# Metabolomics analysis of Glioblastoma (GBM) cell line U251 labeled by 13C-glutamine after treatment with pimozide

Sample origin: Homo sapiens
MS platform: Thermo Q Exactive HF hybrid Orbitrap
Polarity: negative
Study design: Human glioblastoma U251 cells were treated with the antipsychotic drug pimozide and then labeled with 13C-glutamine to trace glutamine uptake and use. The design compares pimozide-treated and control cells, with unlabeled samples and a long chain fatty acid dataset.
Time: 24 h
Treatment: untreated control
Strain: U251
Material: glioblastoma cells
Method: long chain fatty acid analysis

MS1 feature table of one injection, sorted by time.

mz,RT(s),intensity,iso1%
290.089,302,3.2e5,-
467.258,302,1.7e5,-
242.081,302,1.4e5,-
417.242,302,1.4e5,-
228.065,302,9.6e4,-
610.314,302,8.2e4,-
632.396,302,8.0e4,-
524.277,303,3.4e5,-
743.487,303,3.1e5,38
202.904,303,2.8e5,-
201.905,303,2.7e5,-
502.294,303,2.6e5,-
778.580,303,2.4e5,50
766.543,303,2.1e5,-
794.579,303,2.1e5,-
325.185,303,2.1e5,20
769.500,303,2.0e5,44
206.907,303,1.8e5,-
203.905,303,1.7e5,-
768.558,303,1.6e5,-
223.020,303,1.6e5,-
305.023,303,1.5e5,-
208.931,303,1.5e5,-
473.282,303,1.5e5,28
716.525,303,1.5e5,-
719.488,303,1.4e5,36
504.310,303,1.4e5,-
300.963,303,1.4e5,-
770.575,303,1.3e5,-
767.482,303,1.3e5,40
724.332,303,1.2e5,34
248.973,303,1.2e5,-
793.500,303,1.2e5,-
752.565,303,1.2e5,49
788.549,303,1.1e5,-
452.279,303,1.1e5,-
311.169,303,1.0e5,-
786.533,303,9.9e4,-
194.989,303,9.8e4,-
792.559,303,9.5e4,-
580.363,303,9.3e4,-
184.887,303,8.8e4,-
750.550,303,8.8e4,54
776.569,303,8.7e4,-
717.470,303,8.1e4,39
245.984,303,8.0e4,-
760.518,303,7.9e4,-
339.201,303,6.8e4,-
194.916,303,6.7e4,-
231.968,303,6.5e4,-
286.948,303,6.4e4,-
205.160,303,5.9e4,-
435.252,303,5.9e4,-
283.265,303,3.7e5,19
738.348,303,2.8e5,37
204.945,303,2.5e5,-
198.906,303,2.5e5,-
248.080,303,2.0e5,28
200.904,303,1.6e5,-
265.148,303,1.6e5,-
213.056,303,1.4e5,-
314.978,303,1.3e5,-
302.964,303,1.3e5,-
305.083,303,1.2e5,-
230.979,303,9.1e4,-
677.539,303,9.0e4,53
229.051,303,8.2e4,-
210.931,303,8.0e4,-
252.994,303,7.5e4,-
651.522,303,7.2e4,-
293.179,303,7.2e4,-
216.965,303,7.1e4,-
225.934,303,6.8e4,-
200.962,303,6.6e4,-
277.181,303,6.6e4,-
211.919,303,6.3e4,-
180.990,303,6.2e4,-
192.991,303,6.1e4,-
220.987,303,6.0e4,-
367.001,303,5.6e4,-
304.959,303,5.4e4,-
217.003,303,3.1e5,6
202.987,303,2.4e5,-
241.218,303,1.4e5,-
316.980,303,1.4e5,-
396.922,303,9.1e4,-
394.923,303,8.7e4,-
410.937,303,7.9e4,-
238.969,303,7.6e4,-
408.940,303,7.1e4,-
207.008,303,6.6e4,-
267.233,303,6.5e4,-
183.006,303,6.1e4,-
382.906,303,5.9e4,-
231.979,303,5.8e4,-
398.918,303,5.7e4,-
269.249,303,5.6e4,-
213.150,303,3.4e5,12
227.202,303,2.2e5,-
251.129,303,1.4e5,15
